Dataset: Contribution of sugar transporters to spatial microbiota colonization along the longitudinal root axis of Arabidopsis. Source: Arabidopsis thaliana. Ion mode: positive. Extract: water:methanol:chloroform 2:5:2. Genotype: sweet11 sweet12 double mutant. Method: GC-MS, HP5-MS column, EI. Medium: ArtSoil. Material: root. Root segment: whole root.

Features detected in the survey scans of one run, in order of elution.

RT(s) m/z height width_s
898 299.2 3.8e3 2
901 244.1 1.3e4 2
901 117.0 8.4e3 3
901 205.1 2.1e4 2
901 319.2 2.1e4 2
901 307.1 4.1e3 2
902 204.1 5.4e3 3
904 363.2 2.7e3 1
904 346.1 4.7e3 3
904 188.0 4.5e3 4
904 462.2 4.3e3 2
904 231.1 3.3e3 3
904 330.0 2.5e3 2
905 160.0 5.7e3 2
905 319.1 4.4e3 2
905 143.0 5.0e3 3
905 89.0 4.1e3 3
905 419.1 3.8e3 2
905 142.0 3.8e3 3
906 133.0 1.5e4 3
906 359.1 1.3e4 2
906 345.1 1.1e4 2
906 259.1 9.2e3 2
906 361.1 8.8e3 2
906 215.1 7.8e3 2
906 304.1 7.7e3 2
906 303.1 6.8e3 2
906 260.1 6.4e3 2
906 360.1 6.3e3 2
906 450.2 5.4e3 4
906 305.1 5.3e3 3
906 258.0 4.9e3 2
906 216.0 2.7e3 3
906 243.0 2.7e3 3
906 169.0 2.5e3 2
906 464.2 2.5e3 3
906 244.0 2.5e3 3
906 331.1 8.5e3 3
906 449.2 8.2e3 2
906 232.0 4.6e3 3
906 257.1 4.5e3 2
906 451.2 2.9e3 3
906 347.1 2.6e3 3
908 207.0 1.0e4 5
908 295.1 3.3e3 2
908 357.0 2.9e3 2
908 267.0 2.6e3 3
908 221.1 1.6e4 3
908 429.1 1.2e4 2
908 503.1 1.2e4 2
908 355.1 1.2e4 2
908 415.0 5.6e3 2
908 356.0 4.8e3 2
908 505.1 4.1e3 2
908 431.1 3.9e3 2
908 461.0 2.6e3 2
908 400.9 2.5e3 2
908 341.0 9.9e3 2
908 326.9 3.0e3 2
910 361.2 3.0e3 3
911 319.1 3.2e3 2
915 331.1 4.6e3 3
917 227.1 2.0e4 2
917 246.1 2.9e3 2
917 353.1 8.6e3 2
919 292.1 5.8e3 3
920 319.1 7.1e3 3
920 333.1 6.4e3 3
920 306.1 3.7e3 2
920 203.1 6.5e3 2
920 169.0 4.7e3 2
920 129.1 1.6e4 2
920 305.1 9.5e3 2
920 117.0 8.8e3 2
920 231.1 7.5e3 2
920 361.1 6.7e3 2
920 221.0 5.7e3 2
920 243.1 5.1e3 2
920 143.0 4.9e3 2
920 190.1 4.5e3 2
920 271.1 3.5e3 2
920 332.1 2.5e3 3
920 189.0 1.7e4 2
920 103.0 1.4e4 2
920 133.0 1.1e4 2
920 291.1 5.6e3 2
920 435.2 4.9e3 2
920 345.1 4.5e3 2
920 101.0 3.6e3 2
920 229.0 2.8e3 2
920 233.0 2.8e3 2
920 317.1 2.7e3 2
920 200.0 3.1e3 2
923 291.1 8.1e3 2
923 201.0 3.9e3 3
923 157.0 6.3e3 2
923 361.1 4.7e3 3
923 247.1 3.8e3 2
926 293.2 9.9e3 2
928 211.0 5.0e3 2
